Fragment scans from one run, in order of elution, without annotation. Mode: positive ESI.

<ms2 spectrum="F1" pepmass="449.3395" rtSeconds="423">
<mass_to_charge>59.064 449.340</mass_to_charge>
<rel>508 1000</rel>
</ms2>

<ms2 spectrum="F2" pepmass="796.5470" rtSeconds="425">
<mass_to_charge>184.074 627.532 653.545 654.552 655.554</mass_to_charge>
<rel>31 36 92 143 1000</rel>
</ms2>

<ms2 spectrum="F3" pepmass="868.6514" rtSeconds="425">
<mass_to_charge>184.072 683.593 810.596 868.647</mass_to_charge>
<rel>104 51 1000 285</rel>
</ms2>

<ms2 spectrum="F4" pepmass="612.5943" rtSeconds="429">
<mass_to_charge>59.063 60.067 252.272 264.254 264.274 265.263 457.017 535.534 536.519 612.595</mass_to_charge>
<rel>135 42 19 19 33 9 25 49 81 1000</rel>
</ms2>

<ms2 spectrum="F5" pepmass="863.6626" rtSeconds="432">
<mass_to_charge>184.073 185.077 385.273 392.292 635.538 762.600 776.556</mass_to_charge>
<rel>942 111 234 128 83 102 1000</rel>
</ms2>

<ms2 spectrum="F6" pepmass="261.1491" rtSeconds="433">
<mass_to_charge>82.998 98.977 99.980 116.922 116.992 140.006 141.011 158.996 159.034 159.047 160.004 160.036 201.022 201.063 202.121 220.086 226.152 244.128</mass_to_charge>
<rel>37 1000 350 87 204 432 208 334 339 68 394 306 114 191 76 120 283 168</rel>
</ms2>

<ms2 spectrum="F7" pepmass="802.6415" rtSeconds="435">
<mass_to_charge>184.073 385.274 418.309 661.548 744.589 759.522</mass_to_charge>
<rel>158 78 40 40 1000 32</rel>
</ms2>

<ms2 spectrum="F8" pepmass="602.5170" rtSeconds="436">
<mass_to_charge>88.077 88.115 134.092 165.162 369.328 369.347 369.362 467.399 528.466 529.483 585.504 602.521</mass_to_charge>
<rel>10 320 19 14 42 111 31 29 25 75 52 1000</rel>
</ms2>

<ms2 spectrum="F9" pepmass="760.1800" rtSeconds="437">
<mass_to_charge>125.000 184.074 185.077</mass_to_charge>
<rel>28 1000 54</rel>
</ms2>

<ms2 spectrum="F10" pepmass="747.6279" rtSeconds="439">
<mass_to_charge>184.074 185.076 605.549 606.553</mass_to_charge>
<rel>338 61 76 1000</rel>
</ms2>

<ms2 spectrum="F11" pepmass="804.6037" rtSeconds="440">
<mass_to_charge>184.073 307.295 387.287 389.309 390.274 392.294 413.244 413.306 414.263 415.321 416.287 418.312 538.316 579.536 580.541 663.572 689.648 703.541 745.455 746.600</mass_to_charge>
<rel>206 26 72 36 104 88 21 167 27 201 25 37 25 60 159 495 74 21 25 1000</rel>
</ms2>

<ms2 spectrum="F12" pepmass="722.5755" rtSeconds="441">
<mass_to_charge>579.533 580.535 581.541</mass_to_charge>
<rel>105 175 1000</rel>
</ms2>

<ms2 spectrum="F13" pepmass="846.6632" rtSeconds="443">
<mass_to_charge>184.073 661.612 763.601 788.615 846.660</mass_to_charge>
<rel>119 143 68 1000 289</rel>
</ms2>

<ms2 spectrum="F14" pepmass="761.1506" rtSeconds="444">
<mass_to_charge>125.000 184.073 185.077</mass_to_charge>
<rel>31 1000 79</rel>
</ms2>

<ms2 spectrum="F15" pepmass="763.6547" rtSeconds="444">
<mass_to_charge>86.098 125.000 184.073 185.076 525.374 761.167</mass_to_charge>
<rel>33 89 1000 403 31 130</rel>
</ms2>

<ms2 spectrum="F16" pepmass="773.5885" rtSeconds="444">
<mass_to_charge>184.073 478.328 579.538 601.519 605.548 631.566 632.564 725.506 762.597 763.606 773.582</mass_to_charge>
<rel>143 14 28 32 17 47 617 58 415 58 1000</rel>
</ms2>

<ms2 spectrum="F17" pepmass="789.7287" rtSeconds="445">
<mass_to_charge>86.098 125.000 166.063 184.073 184.856 184.962 185.076 524.371 525.374 606.554 787.101</mass_to_charge>
<rel>37 105 22 1000 28 47 385 31 48 28 196</rel>
</ms2>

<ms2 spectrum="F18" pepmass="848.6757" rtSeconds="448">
<mass_to_charge>184.073 185.076 663.620 707.595 789.619 790.622 810.601</mass_to_charge>
<rel>130 23 47 48 144 1000 43</rel>
</ms2>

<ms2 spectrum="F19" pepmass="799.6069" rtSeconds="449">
<mass_to_charge>184.073 504.347 605.548 627.532 658.575 751.523 788.614 789.618 799.601</mass_to_charge>
<rel>155 23 32 92 61 138 1000 87 287</rel>
</ms2>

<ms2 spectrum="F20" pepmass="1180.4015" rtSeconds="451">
<mass_to_charge>184.073 627.532 725.504 751.522 760.590 761.571 762.595 763.604 782.561 784.579 785.588 788.616 789.619 790.619 810.598 811.593 811.624 1180.401</mass_to_charge>
<rel>68 49 29 55 28 17 279 24 18 390 32 758 109 17 799 115 18 1000</rel>
</ms2>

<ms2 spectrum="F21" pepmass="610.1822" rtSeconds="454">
<mass_to_charge>147.065 221.085 263.234 266.999 268.975 281.051 313.273 326.972 337.274 339.291 355.070 371.107 400.985 415.037 489.052 575.504 577.128 593.148 593.512 608.248 610.183</mass_to_charge>
<rel>21 99 17 107 10 98 175 19 153 16 496 20 54 33 16 348 18 15 29 16 1000</rel>
</ms2>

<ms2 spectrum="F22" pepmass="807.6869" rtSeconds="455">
<mass_to_charge>184.074 185.077 186.078 504.345 506.359 605.550 624.574 665.452 665.585 666.592 748.564 788.627 805.016 807.680</mass_to_charge>
<rel>560 103 28 88 73 38 19 32 50 650 31 23 27 1000</rel>
</ms2>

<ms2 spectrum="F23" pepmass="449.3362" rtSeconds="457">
<mass_to_charge>59.063 350.342 449.340</mass_to_charge>
<rel>584 21 1000</rel>
</ms2>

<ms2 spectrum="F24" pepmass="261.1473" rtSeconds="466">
<mass_to_charge>88.113 98.977 99.980 140.001 141.003 141.038 158.996 159.034 160.001 160.029 160.039 180.114 180.986 201.061 219.120 220.096 226.183</mass_to_charge>
<rel>145 1000 382 302 233 247 273 341 73 73 73 26 26 55 86 258 29</rel>
</ms2>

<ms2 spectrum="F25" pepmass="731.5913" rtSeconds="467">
<mass_to_charge>184.073 265.253 294.319 307.304 308.298 313.279 339.288 340.293 368.325 392.293 393.296 462.292 463.302 590.561 713.561 713.598 731.584</mass_to_charge>
<rel>86 7 11 8 9 5 190 186 7 94 87 11 15 92 9 5 1000</rel>
</ms2>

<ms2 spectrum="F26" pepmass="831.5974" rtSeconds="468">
<mass_to_charge>184.074 185.071 339.294 385.275 386.281 441.294 446.247 446.328 504.347 690.590 730.574 732.583 744.566 768.532 769.536 771.487 771.530 771.548 771.602 773.618 788.450 788.567 796.645 796.659 814.625</mass_to_charge>
<rel>665 72 133 91 233 111 56 111 30 138 321 107 108 73 110 37 110 201 183 1000 74 111 112 186 113</rel>
</ms2>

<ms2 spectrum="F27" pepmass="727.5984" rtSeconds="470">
<mass_to_charge>59.063 295.196 337.099 363.281 415.277 454.361 607.443 607.477 607.513 667.481 667.513 667.534 686.438 727.594</mass_to_charge>
<rel>168 61 18 14 10 20 41 52 12 331 19 9 35 1000</rel>
</ms2>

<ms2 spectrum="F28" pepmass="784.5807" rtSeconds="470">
<mass_to_charge>146.982 184.073 264.270 282.280 579.535 586.588 588.612 601.515 604.601 622.612 643.596 725.510 766.654 784.582</mass_to_charge>
<rel>14 13 77 8 33 39 8 75 129 16 19 128 300 1000</rel>
</ms2>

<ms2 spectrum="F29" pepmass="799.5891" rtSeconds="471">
<mass_to_charge>113.130 149.022 150.029 167.035 184.074 197.075 261.147 262.150 279.158 280.163 391.286 392.287 408.314 409.211 409.305 594.551 616.535 627.548 628.528 658.562 658.598 739.413 740.431 740.454 740.488 740.529 751.543 756.501 762.600 781.595 781.649 785.586 787.690 788.609 788.660 789.626</mass_to_charge>
<rel>55 349 71 109 600 51 57 32 109 83 791 1000 32 32 57 39 80 30 30 172 117 33 33 103 33 115 55 116 122 34 123 45 34 303 45 85</rel>
</ms2>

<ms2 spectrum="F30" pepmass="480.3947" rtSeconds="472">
<mass_to_charge>88.113 89.117 90.063 90.122 100.116 297.090 372.964 463.136 480.397</mass_to_charge>
<rel>704 364 18 27 19 33 79 95 1000</rel>
</ms2>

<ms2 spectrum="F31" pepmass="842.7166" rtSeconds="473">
<mass_to_charge>184.072 185.078 264.272 604.605 657.568 659.612 698.470 725.520 757.541 757.561 766.652 766.673 783.500 783.583 783.614 784.540 784.572 784.623 784.694 810.579 811.079 839.949</mass_to_charge>
<rel>593 157 175 275 523 556 66 111 114 404 206 283 185 139 296 70 1000 70 70 118 47 72</rel>
</ms2>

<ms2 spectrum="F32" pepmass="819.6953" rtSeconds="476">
<mass_to_charge>184.073 185.072 429.238 612.612 634.597 636.621 699.489 732.547 732.577 732.594 760.558 760.589 760.620 761.586 773.548 790.091 790.134 813.697 819.689</mass_to_charge>
<rel>156 7 37 7 20 47 5 7 5 5 9 28 57 255 9 7 6 6 1000</rel>
</ms2>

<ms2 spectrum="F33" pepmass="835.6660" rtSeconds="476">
<mass_to_charge>184.073 185.076 652.600 748.624 776.592 832.984 835.656</mass_to_charge>
<rel>70 9 112 17 188 6 1000</rel>
</ms2>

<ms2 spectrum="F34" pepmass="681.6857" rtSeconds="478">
<mass_to_charge>88.114 264.269 495.266 496.265 551.321 552.334 576.571 594.567 594.591 607.389 608.386 608.418 664.455 681.684</mass_to_charge>
<rel>146 30 45 117 22 123 91 27 29 34 223 37 1000 413</rel>
</ms2>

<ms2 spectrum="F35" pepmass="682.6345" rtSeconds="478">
<mass_to_charge>88.075 88.113 89.118 264.264 301.149 311.305 496.274 497.258 497.285 552.325 553.332 553.382 559.548 577.574 595.569 608.378 608.401 609.377 609.395 609.418 665.461 682.626</mass_to_charge>
<rel>48 461 43 25 26 27 87 68 25 34 137 27 27 159 37 28 90 75 159 65 1000 776</rel>
</ms2>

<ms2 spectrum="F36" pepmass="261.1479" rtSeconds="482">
<mass_to_charge>98.976 99.979 140.002 141.011 141.042 158.997 159.033 159.997 160.039 177.052 178.088 201.026 201.067 244.128</mass_to_charge>
<rel>1000 366 213 435 290 282 126 187 193 108 109 187 115 493</rel>
</ms2>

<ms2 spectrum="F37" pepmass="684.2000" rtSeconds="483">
<mass_to_charge>73.049 147.065 207.032 221.085 266.999 281.051 295.108 324.990 341.019 355.070 371.098 400.986 429.089 445.117 475.007 489.053 651.164 667.172 682.020 684.202</mass_to_charge>
<rel>5 15 28 46 26 29 8 9 179 106 6 21 253 8 6 12 6 7 9 1000</rel>
</ms2>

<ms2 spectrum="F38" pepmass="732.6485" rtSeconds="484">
<mass_to_charge>88.080 88.113 124.999 184.073 185.077 313.272 341.299 392.295 420.318 420.332 547.331 547.528 591.571</mass_to_charge>
<rel>85 1000 37 926 37 75 99 91 31 25 68 26 163</rel>
</ms2>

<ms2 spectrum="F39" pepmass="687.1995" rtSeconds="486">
<mass_to_charge>73.049 149.039 149.065 207.029 221.085 222.084 282.057 283.054 341.023 342.021 342.307 343.003 343.019 344.008 355.070 356.084 357.056 358.066 429.074 429.100 430.075 430.090 431.083 432.092 432.114 687.203</mass_to_charge>
<rel>7 34 15 9 18 28 5 10 43 80 29 11 57 6 12 73 38 23 19 39 13 71 113 109 13 1000</rel>
</ms2>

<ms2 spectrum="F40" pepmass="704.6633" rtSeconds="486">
<mass_to_charge>59.063 184.075 313.272 392.292 563.542 610.601 628.604 646.610 704.664</mass_to_charge>
<rel>110 30 26 12 8 12 38 16 1000</rel>
</ms2>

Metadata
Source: Mus musculus
Study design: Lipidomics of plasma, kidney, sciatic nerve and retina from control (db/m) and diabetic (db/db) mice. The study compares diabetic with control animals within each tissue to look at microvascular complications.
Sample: material: retina; health: diabetic; enos background: +/+; genotype: db/db
Project: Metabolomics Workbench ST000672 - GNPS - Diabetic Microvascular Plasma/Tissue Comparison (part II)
